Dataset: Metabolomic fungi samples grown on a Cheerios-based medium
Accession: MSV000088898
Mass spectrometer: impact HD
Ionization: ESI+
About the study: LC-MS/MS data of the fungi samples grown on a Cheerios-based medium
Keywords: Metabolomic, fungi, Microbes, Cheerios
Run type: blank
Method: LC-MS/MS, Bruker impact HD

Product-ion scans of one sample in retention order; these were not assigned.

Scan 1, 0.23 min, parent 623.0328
mz,intensity
623.0330,100
602.0236,6
559.0149,7
558.0140,23
541.0044,8
540.0057,97
478.9951,7
477.9903,30
475.9942,15
455.9824,16
416.9579,6
413.9881,6
411.9780,6
395.9692,6
393.9708,15
291.9347,14
289.9372,7
267.9370,6

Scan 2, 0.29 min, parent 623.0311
mz,intensity
623.0328,91
558.0201,28
541.0026,11
540.0065,100
477.9898,22
475.9922,32
457.9882,8
455.9902,15
415.9724,14
413.9736,12
393.9723,15
351.9568,11
331.9575,6
292.9270,6
291.9364,9
274.9313,7
253.0944,8
168.0002,6

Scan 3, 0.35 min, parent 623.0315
mz,intensity
623.0331,100
559.0041,5
558.0169,23
541.0115,10
540.0036,69
477.9872,29
475.9926,18
455.9868,11
413.9788,9
393.9717,13
351.9615,7
333.9442,7
331.9538,13
329.9598,4
289.9471,5
274.9300,6
269.9391,5
204.9747,5

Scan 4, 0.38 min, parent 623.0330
mz,intensity
623.0314,100
558.0166,30
541.0092,12
540.0059,87
478.9860,5
477.9904,27
475.9941,16
457.9913,8
455.9942,19
415.9691,10
413.9774,13
411.9830,4
393.9743,19
391.9796,7
351.9579,5
331.9507,8
311.9460,5
289.9401,6

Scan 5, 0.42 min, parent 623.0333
mz,intensity
623.0344,100
558.0195,23
541.0106,5
540.0054,82
519.9995,7
477.9912,33
476.9977,5
475.9935,31
455.9852,10
415.9762,9
413.9783,7
395.9648,6
393.9672,15
351.9629,6
333.9528,11
331.9582,7
291.9406,7
267.9396,7

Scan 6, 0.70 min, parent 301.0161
mz,intensity
223.0561,21
222.0655,5
221.0586,41
219.0444,7
204.0337,11
187.0953,6
186.0898,100
185.0826,39
170.0697,4
169.0613,7
159.0779,5
157.1036,3
156.1026,6
109.0996,4
108.0671,16
107.0848,4
107.0619,8

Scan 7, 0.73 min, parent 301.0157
mz,intensity
223.0552,13
222.0583,10
221.0587,66
219.0385,5
206.0300,4
204.0323,21
200.9867,4
187.0939,11
186.0895,100
185.0828,61
170.0693,4
169.0646,7
156.1010,4
123.1177,8
109.1023,3
108.0676,20
107.0595,12
102.0919,7

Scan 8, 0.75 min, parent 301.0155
mz,intensity
223.0557,12
222.0627,9
221.0593,51
219.0449,7
206.0300,9
204.0338,14
187.0946,9
186.0900,100
185.0809,40
184.0761,3
169.0658,4
159.0787,5
137.0961,3
123.1170,3
108.0677,30
107.0590,8
102.0919,10

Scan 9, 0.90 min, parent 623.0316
mz,intensity
623.0336,100
559.0192,4
558.0138,26
540.0051,72
495.9964,4
478.9900,5
477.9912,23
475.9926,15
455.9886,12
415.9733,7
413.9736,11
393.9710,19
353.9608,4
333.9503,6
331.9525,11
329.9571,7
288.9365,7
269.9345,5

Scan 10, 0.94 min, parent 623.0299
mz,intensity
623.0315,100
558.0125,20
541.0118,7
540.0057,70
494.0033,6
477.9910,21
475.9954,14
455.9885,15
415.9720,13
413.9796,15
393.9668,13
352.9408,5
351.9638,6
331.9481,8
329.9626,5
292.9206,8
287.9491,6
274.9311,6

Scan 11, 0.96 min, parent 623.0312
mz,intensity
623.0320,100
558.0179,25
541.0086,12
540.0052,93
478.9889,9
477.9883,24
475.9907,15
457.9801,13
455.9855,8
415.9750,12
413.9799,12
393.9712,9
351.9615,7
349.9654,5
333.9482,6
331.9548,6
289.9456,9
125.9914,8

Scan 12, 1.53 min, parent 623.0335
mz,intensity
623.0319,97
558.0162,24
541.0027,8
540.0051,100
477.9886,24
475.9918,12
455.9825,19
415.9744,16
414.9520,5
393.9681,8
373.9606,7
353.9541,6
351.9604,8
334.9259,5
331.9536,8
289.9416,5
287.9438,6
267.9369,6

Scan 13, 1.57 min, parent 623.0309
mz,intensity
623.0311,100
558.0188,25
541.0144,8
540.0050,100
477.9885,32
475.9907,24
455.9854,12
415.9710,14
413.9740,18
395.9653,6
393.9723,16
353.9597,5
351.9621,13
331.9525,5
329.9632,5
290.9292,6
274.9371,5
247.9332,6

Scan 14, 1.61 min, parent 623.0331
mz,intensity
623.0307,88
558.0152,25
541.0082,7
540.0057,100
477.9892,33
475.9944,12
457.9883,7
455.9845,17
415.9744,15
413.9747,10
393.9718,19
373.9599,5
353.9565,6
351.9598,11
329.9634,5
289.9414,5
269.9377,5
227.9888,5

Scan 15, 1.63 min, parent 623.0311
mz,intensity
623.0318,100
558.0188,22
541.0047,11
540.0059,75
477.9922,29
475.9917,28
457.9839,7
455.9850,8
415.9710,15
413.9785,6
393.9681,12
353.9583,6
351.9586,6
331.9577,5
289.9458,6
288.9406,6
204.9733,4
186.9621,4

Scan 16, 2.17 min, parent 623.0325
mz,intensity
623.0302,86
559.0201,8
558.0131,21
541.0070,12
540.0038,100
520.0028,7
478.9826,8
477.9883,32
475.9907,13
457.9817,7
455.9846,19
415.9732,18
413.9731,14
393.9695,19
353.9542,7
351.9625,11
289.9462,7
168.0018,6

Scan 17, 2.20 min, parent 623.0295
mz,intensity
623.0314,100
559.0161,5
558.0187,34
541.0207,5
540.0040,91
477.9902,44
475.9932,18
457.9853,10
455.9924,13
415.9718,14
413.9760,8
393.9702,10
371.9734,5
351.9586,12
331.9515,7
289.9443,10
287.9476,6
269.9335,5

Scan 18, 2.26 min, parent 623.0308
mz,intensity
623.0328,100
558.0126,22
541.0046,13
540.0071,83
477.9896,28
475.9926,19
457.9807,6
455.9855,21
416.9583,5
415.9752,18
413.9738,10
395.9615,8
393.9681,22
351.9555,9
331.9536,8
311.9521,6
290.9277,7
289.9446,8

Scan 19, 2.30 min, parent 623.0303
mz,intensity
623.0306,100
558.0204,27
541.0139,11
540.0049,93
478.9871,10
477.9903,26
475.9974,25
457.9796,6
455.9870,13
415.9684,8
413.9763,6
395.9680,5
393.9659,19
351.9606,11
331.9509,8
329.9599,5
292.9245,5
167.9987,5

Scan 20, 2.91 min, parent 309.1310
mz,intensity
309.1322,100
307.1523,6
307.1122,7
253.1028,6
251.1254,18
249.1106,8
247.1040,6
239.0829,6
231.0257,15
205.0880,6
167.0312,13
139.0750,8
136.0761,8
123.0409,8
120.0802,7
111.0449,6
95.0491,7
93.0700,5

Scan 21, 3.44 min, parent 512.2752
mz,intensity
512.2761,55
496.2478,17
495.2486,64
477.2434,11
436.2295,31
435.2284,100
268.1338,4
267.1243,6
265.1063,3
251.1266,4
237.1086,4
209.0790,3
199.1069,17
192.1374,5
141.0933,3
123.0409,4

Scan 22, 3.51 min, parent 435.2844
mz,intensity
435.2851,61
275.0954,3
251.1278,4
207.0598,5
177.0932,3
163.0708,4
153.0863,4
141.0892,6
137.0932,4
124.0560,8
123.0546,100
115.0732,4
109.0613,3
107.0854,5
105.0707,3
97.0659,5
95.0870,11
81.0697,4

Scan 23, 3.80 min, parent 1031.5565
mz,intensity
741.4333,8
740.4279,37
739.4258,100
723.4233,5
722.4208,39
721.4167,65
663.3658,6
580.3180,7
579.3195,26
413.3058,10
395.2898,9
283.2438,5
271.2025,15
254.1980,9
253.1943,35
163.0600,5
147.0634,22
129.0533,16

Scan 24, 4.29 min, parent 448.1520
mz,intensity
448.1528,5
429.2979,4
406.1432,9
370.1644,7
364.1306,4
363.1242,14
362.1346,33
361.1394,27
360.1367,100
331.0957,4
316.0755,4
289.2153,5
287.2016,8
276.0437,4
271.2068,13
269.1912,9
253.1927,6
109.0999,4

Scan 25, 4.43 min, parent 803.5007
mz,intensity
803.5074,6
676.4255,4
548.3428,5
425.2211,4
400.2480,3
399.2455,26
398.2415,100
397.1862,3
383.2709,6
376.2543,5
319.3034,7
318.3017,13
257.1683,3
256.1656,22
251.1279,3
197.0793,4
195.1023,5
100.1116,10

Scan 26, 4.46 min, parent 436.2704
mz,intensity
392.1636,3
356.1870,5
349.1529,8
348.1543,27
347.1624,19
346.1571,58
125.0423,7
124.0390,100

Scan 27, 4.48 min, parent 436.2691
mz,intensity
434.1751,4
349.1513,4
348.1552,15
347.1580,5
346.1559,29
277.2162,3
125.0417,10
124.0385,100
123.0789,3

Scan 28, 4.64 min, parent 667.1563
mz,intensity
667.1560,14
665.1591,14
625.1451,7
623.1523,3
583.1368,3
582.1380,9
581.1398,30
580.1419,33
579.1404,100
578.1467,32
577.1429,97

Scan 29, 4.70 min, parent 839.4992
mz,intensity
839.4995,100
811.5018,1
428.2367,1

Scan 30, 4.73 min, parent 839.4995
mz,intensity
839.4997,100
812.4990,1
811.5111,1
645.3922,1
632.3737,1
518.2981,1
239.0918,1
209.0781,1
123.0428,1

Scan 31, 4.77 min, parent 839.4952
mz,intensity
839.5013,100
483.2532,7
482.2402,6
407.1805,6
335.2198,8
329.1606,9
295.1517,7
251.0895,6
237.1104,7
209.0772,6
195.1039,6
193.0848,7
181.1243,6
181.0830,7
153.0531,6
123.0787,8
123.0404,7
97.0651,7

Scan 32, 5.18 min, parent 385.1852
mz,intensity
192.1018,3
183.0622,3
151.0574,8
150.0543,100
132.0440,11
123.0808,4
123.0405,7
121.1012,3
106.0645,51

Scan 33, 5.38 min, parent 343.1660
mz,intensity
183.0646,4
151.0577,7
150.0547,100
139.0768,3
132.0446,13
123.0797,4
123.0440,4
121.1013,3
111.0817,4
107.0683,8
106.0648,75

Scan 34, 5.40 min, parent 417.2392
mz,intensity
206.1183,3
163.1122,4
151.0598,9
150.0544,100
132.0436,8
123.0788,3
123.0418,5
113.0600,4
111.0433,4
106.0635,15

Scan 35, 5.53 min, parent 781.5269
mz,intensity
781.5286,100
693.4634,3
523.2910,5
397.1862,4
367.2041,3
349.1656,4
279.1614,3
253.1043,5
251.1282,6
237.1124,5
195.0655,4
184.0717,9
181.0829,4
163.0728,3
161.1347,3
137.0546,4
123.0424,3
101.0586,4

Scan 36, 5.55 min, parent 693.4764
mz,intensity
693.4752,100
691.3481,3
361.2705,3
351.1803,2
345.1599,3
339.1349,3
337.1653,2
329.1556,5
277.1440,2
271.1214,3
255.1235,3
223.0933,3
209.0789,5
195.1009,3
183.0620,3
181.0810,3
137.0573,4
123.0403,3

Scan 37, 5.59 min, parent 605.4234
mz,intensity
605.4222,100
603.3791,15
329.1572,10
325.1614,13
309.1294,10
295.1524,17
295.1138,10
255.1179,12
197.0785,16
196.1031,9
193.0818,9
181.0847,17
179.0689,11
153.0485,9
137.0564,13
123.0415,18
113.0595,9
97.0637,11

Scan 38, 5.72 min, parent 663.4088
mz,intensity
663.4099,100
661.4384,7
661.3486,6
660.4503,7
363.1785,6
352.1804,13
351.1792,49
336.2228,13
335.2200,67
311.1917,6
307.1516,6
269.1374,6
255.1214,7
223.0946,7
197.0774,12
181.0815,14
137.0576,7
123.0405,12

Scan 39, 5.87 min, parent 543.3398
mz,intensity
543.3406,48
408.2452,21
407.2407,100
396.2595,5
395.2571,3
322.1807,12
321.1820,7
123.0415,4

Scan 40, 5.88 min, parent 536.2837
mz,intensity
533.3859,6
469.3271,6
396.2579,8
395.2544,45
367.2560,7
339.1931,7
322.1856,16
321.1827,100
317.1523,17
307.1515,7
293.1857,16
289.1550,8
265.1185,9
245.1670,9
237.1118,7
197.0779,6
123.0403,9
121.1016,6

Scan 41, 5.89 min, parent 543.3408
mz,intensity
543.3373,28
541.2957,7
409.2447,8
408.2432,24
407.2416,100
297.1300,5
295.1525,7
279.1579,6
239.0531,5
237.1100,9
223.0907,6
209.0798,11
197.0817,6
195.0921,5
193.0844,4
181.0815,6
179.0677,4
123.0410,17

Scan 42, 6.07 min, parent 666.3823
mz,intensity
567.3134,8
437.2494,3
423.2360,11
408.2451,19
407.2412,100
309.1680,15
296.1573,5
295.1524,31
280.1624,9
266.1497,16
237.1050,3
181.0849,4
168.0781,3
166.0951,4
152.0790,8
151.0731,13
138.0650,4
123.0415,8

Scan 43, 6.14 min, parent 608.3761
mz,intensity
608.3761,100
552.3159,8
436.2655,6
341.1540,3
321.1306,5
309.1673,3
307.1529,4
265.1035,4
255.1194,4
253.1456,3
223.0947,5
209.0785,5
197.0824,4
195.0996,3
181.0833,6
137.0583,6
123.0782,5
123.0408,15

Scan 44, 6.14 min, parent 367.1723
mz,intensity
367.1686,56
365.1896,74
311.1707,29
309.1686,31
237.1094,87
209.0773,70
197.1105,29
183.0632,64
181.0783,32
179.0681,52
137.0972,48
137.0567,61
124.0845,31
123.0807,64
123.0410,100
121.0641,47
109.0985,69
109.0658,36

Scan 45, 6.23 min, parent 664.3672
mz,intensity
565.3000,13
449.2654,50
423.2360,19
421.2180,36
408.2440,25
407.2404,78
375.1898,54
347.1996,16
338.1257,11
309.1682,42
308.1556,16
307.1520,100
293.1360,67
279.1591,12
266.1486,24
151.0734,36
138.0657,16
123.0416,11

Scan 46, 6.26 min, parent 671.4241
mz,intensity
671.4238,100
615.3595,4
409.2453,3
408.2435,14
407.2404,57
362.2198,3
361.2178,12
360.2143,60
279.1576,2
181.0841,2
151.0732,3
123.0405,2

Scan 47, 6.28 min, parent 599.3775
mz,intensity
597.3822,10
596.3777,19
548.3179,23
378.1918,11
349.1650,19
332.1578,18
331.1541,100
322.1279,42
304.1175,19
303.1588,22
294.1349,15
276.1227,38
275.0918,21
257.0810,34
247.0964,28
232.1335,42
230.1182,21
219.1014,11

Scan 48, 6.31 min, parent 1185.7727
mz,intensity
690.4348,5
689.4315,14
607.3846,3
606.3918,6
605.3845,28
604.3799,100
603.3690,56
602.3655,99
195.0996,3
137.0539,3
123.0424,3

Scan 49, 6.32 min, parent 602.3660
mz,intensity
602.3664,100
549.3183,1
548.3178,4
547.3074,3
546.3043,12
528.2962,2
502.3144,1
490.2390,1
472.2289,1
428.2399,2
403.1724,1
353.1732,2
279.1580,1
279.1024,1
251.1069,2
237.0925,1
209.0806,1
123.0416,1

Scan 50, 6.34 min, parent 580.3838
mz,intensity
323.1438,22
322.1257,15
307.1513,16
302.1020,13
276.1218,63
274.1058,20
258.1125,15
251.1239,15
249.1123,15
248.1263,17
232.1304,20
230.1177,100
223.0938,15
209.0790,20
202.1215,19
181.0814,18
123.0797,13
123.0406,22

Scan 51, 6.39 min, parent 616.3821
mz,intensity
616.3828,100
563.3396,3
562.3350,8
561.3248,3
560.3177,9
504.2570,1
488.2629,1
486.2478,1
369.1692,1
345.1695,1
336.1449,1
313.1628,1
290.1388,1
246.1484,1
209.0788,1
197.0786,1
195.0983,1
137.0572,1

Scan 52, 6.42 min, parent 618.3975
mz,intensity
618.3974,100
616.3818,77
615.4577,2
563.3406,3
562.3325,8
561.3235,4
560.3240,6
369.1686,6
311.1457,2
295.0980,6
279.1584,3
195.0982,3
181.0846,4
123.0419,3
105.0322,3

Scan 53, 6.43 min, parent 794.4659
mz,intensity
792.4958,9
695.3982,14
565.3333,12
551.3102,9
536.3304,13
535.3257,34
509.3431,11
423.2367,46
408.2443,28
407.2409,100
295.1553,18
280.1640,16
279.1551,19
266.1496,24
223.0955,9
209.0773,17
181.0839,14
123.0422,16

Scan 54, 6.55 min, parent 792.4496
mz,intensity
693.3841,17
549.3026,16
422.2217,22
421.2189,100
408.2476,23
407.2423,98
385.1842,12
309.1638,16
308.1568,15
307.1526,69
293.1347,34
266.1502,25
255.1204,15
237.1078,15
209.0763,17
197.0788,21
195.0970,13
123.0429,17

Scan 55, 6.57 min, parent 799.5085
mz,intensity
799.5083,100
797.4948,2
743.4464,3
665.4137,1
664.4122,7
663.4087,19
504.2801,2
489.3019,3
488.2999,10
429.2028,1
408.2429,3
407.2414,15
360.2152,3
280.1620,2
279.1567,16
184.0730,7
151.0731,1
123.0417,2

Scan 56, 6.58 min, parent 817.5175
mz,intensity
817.5206,100
815.4846,6
814.4711,3
813.5131,3
761.4595,3
455.2271,3
385.1840,3
381.1903,3
329.1580,3
267.1230,4
255.1214,3
253.1028,3
209.0788,4
197.0807,6
195.0995,5
181.0813,3
137.0578,6
123.0413,8

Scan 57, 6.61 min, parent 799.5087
mz,intensity
799.5087,100
664.4157,4
663.4073,13
578.3506,2
490.3043,2
489.3010,10
488.2996,37
409.2432,1
408.2448,10
407.2409,43
360.2163,2
347.2081,1
279.1560,2
219.1241,3
184.0721,5
151.0729,3
123.0418,2

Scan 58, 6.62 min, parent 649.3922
mz,intensity
649.3929,100
593.3341,10
550.3715,5
549.3593,8
548.3610,9
449.3069,5
448.3073,18
400.2168,5
374.2308,6
329.1595,7
298.1425,7
209.0773,6
205.1418,6
204.1385,16
195.0987,5
181.0822,6
137.0565,6
123.0414,8

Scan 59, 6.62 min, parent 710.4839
mz,intensity
450.2126,18
404.2071,26
394.1506,21
386.1959,39
377.1426,20
376.1396,100
358.2025,18
358.1284,28
348.1449,63
332.1486,17
331.1377,19
330.1340,89
314.1389,20
312.1239,27
304.1547,17
302.1392,66
286.1441,41
284.1281,73

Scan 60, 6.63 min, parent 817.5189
mz,intensity
817.5187,100
815.4920,1
814.5134,1
762.4589,1
761.4584,3
733.4656,2
732.4672,5
646.4200,1
645.4068,2
618.3273,1
255.1218,1
237.1118,1
236.1278,1
197.0789,1
195.0985,1
181.0821,1
137.0571,1
123.0409,1

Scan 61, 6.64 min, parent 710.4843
mz,intensity
404.2082,27
394.1498,19
386.1976,47
377.1431,16
376.1402,95
374.1238,24
358.2018,23
358.1296,27
348.1451,65
331.1377,20
330.1342,100
314.1384,21
312.1234,25
304.1540,17
302.1394,71
286.1447,42
284.1286,79
256.1339,21

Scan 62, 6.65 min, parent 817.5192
mz,intensity
817.5190,100
815.5093,1
814.5328,1
762.4579,1
761.4559,3
732.4683,1
730.4484,1
646.4023,1
645.4080,2
197.0790,1
195.1016,1
137.0564,1
123.0409,1

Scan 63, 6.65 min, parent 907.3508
mz,intensity
907.3499,100
704.4008,1
653.4148,2
652.4091,4
651.4088,13
595.3135,1
488.2916,1
448.1980,1
441.2136,1
407.2410,3
295.1523,1
281.1369,1
255.1200,1
251.1245,1
211.0929,1
197.0795,1
137.0567,1
123.0429,2

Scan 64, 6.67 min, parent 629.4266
mz,intensity
379.2129,26
351.2192,21
329.1574,12
323.1513,18
305.1393,48
295.1510,15
293.0684,12
278.1471,16
277.1441,100
263.1291,12
249.1478,26
249.0775,18
221.0815,28
203.0706,58
181.0834,15
175.0746,24
161.0587,21
123.0421,15

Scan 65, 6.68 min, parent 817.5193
mz,intensity
817.5202,100
815.5288,3
814.5278,7
762.4592,1
761.4644,3
455.2294,1
407.2418,2
403.1923,1
381.1839,2
311.1484,2
239.1265,1
237.1112,1
223.0970,1
209.0772,3
195.0974,1
181.0844,2
137.0556,2
123.0408,2

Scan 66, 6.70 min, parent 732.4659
mz,intensity
732.4665,100
730.4548,23
677.4048,3
676.4041,6
674.3876,3
602.3271,2
491.3342,1
415.1937,1
385.1871,2
369.1869,2
367.1762,1
329.1552,2
295.1518,1
255.1198,2
197.0773,3
181.0825,2
137.0577,2
123.0423,3

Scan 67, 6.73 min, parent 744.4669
mz,intensity
744.4674,100
691.4217,2
690.4189,4
689.4084,2
688.4044,6
616.3466,1
614.3306,1
390.1566,1
344.1487,1
123.0423,1

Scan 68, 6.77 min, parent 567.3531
mz,intensity
363.2208,14
317.1400,48
290.1509,13
289.1445,77
275.1288,18
261.1495,34
261.0762,29
243.0643,33
235.0958,13
233.0811,46
216.0751,14
215.0708,100
205.0831,16
191.0700,13
187.0753,46
175.0750,17
173.0600,15
123.0407,16

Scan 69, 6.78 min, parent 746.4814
mz,intensity
746.4807,68
744.4649,100
690.4220,5
688.4082,6
664.4119,7
663.4114,15
387.1978,4
385.1837,4
295.1554,3
255.1197,6
251.1278,4
237.1107,3
223.0945,4
209.0792,6
137.0569,3
123.0411,8

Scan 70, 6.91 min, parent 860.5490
mz,intensity
860.5482,100
858.5328,10
805.4891,1
804.4847,3

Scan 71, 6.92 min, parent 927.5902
mz,intensity
927.5911,100
860.5488,4
706.4326,4
705.4299,3
664.4124,4
663.4049,8
617.3842,3
616.3826,9
408.2443,4
407.2394,16
360.2150,5
347.2065,3
279.1556,7
267.1547,2
266.1478,5
219.1224,3
209.0807,2
123.0408,3

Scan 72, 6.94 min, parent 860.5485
mz,intensity
860.5488,100
858.5322,13
805.4888,1
804.4852,3

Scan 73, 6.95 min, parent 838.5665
mz,intensity
532.2930,11
514.2795,29
504.2233,25
459.2191,17
458.2174,49
448.1606,51
440.2077,20
430.1495,24
420.1652,35
412.2106,13
403.1581,25
402.1549,100
385.1463,16
384.1440,60
374.1610,18
356.1505,37
338.1384,25
328.1530,12

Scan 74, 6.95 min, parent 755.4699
mz,intensity
755.4695,100
753.4536,7
699.4077,4
431.2060,4
393.1532,2
377.1603,3
375.1456,3
365.0846,2
357.1313,2
347.0751,4
333.1319,3
329.1423,3
319.0819,4
301.0706,3
273.0758,2
257.0817,2
137.0568,2
123.0411,2
